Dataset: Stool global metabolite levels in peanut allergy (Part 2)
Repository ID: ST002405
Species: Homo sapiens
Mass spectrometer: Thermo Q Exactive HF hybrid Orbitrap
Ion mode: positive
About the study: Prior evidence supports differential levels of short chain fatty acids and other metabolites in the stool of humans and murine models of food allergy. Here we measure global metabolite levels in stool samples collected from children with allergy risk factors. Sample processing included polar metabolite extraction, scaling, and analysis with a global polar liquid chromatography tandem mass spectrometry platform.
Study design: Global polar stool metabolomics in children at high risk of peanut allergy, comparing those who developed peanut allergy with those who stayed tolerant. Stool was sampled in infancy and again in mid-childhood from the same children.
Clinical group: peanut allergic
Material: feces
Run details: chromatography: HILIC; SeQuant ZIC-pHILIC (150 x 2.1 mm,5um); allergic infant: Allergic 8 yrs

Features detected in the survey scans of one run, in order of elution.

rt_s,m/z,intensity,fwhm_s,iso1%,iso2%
495,249.147,1.2e5,15,-,-
495,399.174,1.2e5,17,-,-
495,261.086,1.2e5,15,-,-
495,362.143,1.2e5,8,-,-
495,244.128,1.1e5,25,-,-
495,300.146,9.9e4,28,-,-
495,118.368,9.2e4,12,-,-
496,155.069,4.8e5,16,-,-
496,158.068,4.5e5,14,-,-
496,117.782,2.9e5,10,-,-
496,304.182,2.0e5,16,-,-
496,284.187,1.7e5,12,-,-
496,183.075,1.7e5,12,-,-
496,262.091,1.7e5,17,-,-
496,147.077,1.4e5,16,-,-
496,325.160,1.3e5,15,-,-
496,157.072,9.6e4,7,-,-
497,230.103,5.0e5,41,-,-
497,159.117,2.9e5,14,-,-
497,234.133,2.6e5,22,-,-
497,174.124,2.6e5,18,-,-
497,255.099,2.1e5,17,-,-
497,218.114,1.9e5,13,-,-
497,192.124,1.9e5,18,-,-
497,182.103,1.8e5,8,-,-
497,399.178,1.5e5,17,-,-
497,331.098,1.5e5,39,-,-
497,239.138,1.5e5,11,-,-
497,178.071,1.5e5,9,-,-
497,163.072,1.2e5,7,-,-
497,117.806,1.0e5,14,-,-
497,236.068,1.0e5,9,-,-
497,156.038,1.0e5,10,-,-
497,303.154,9.6e4,17,-,-
497,434.164,9.5e4,44,-,-
499,104.053,3.5e5,14,-,-
499,123.041,2.8e5,34,-,-
499,109.064,2.7e5,14,-,-
499,262.130,1.9e5,29,-,-
499,262.093,1.9e5,11,-,-
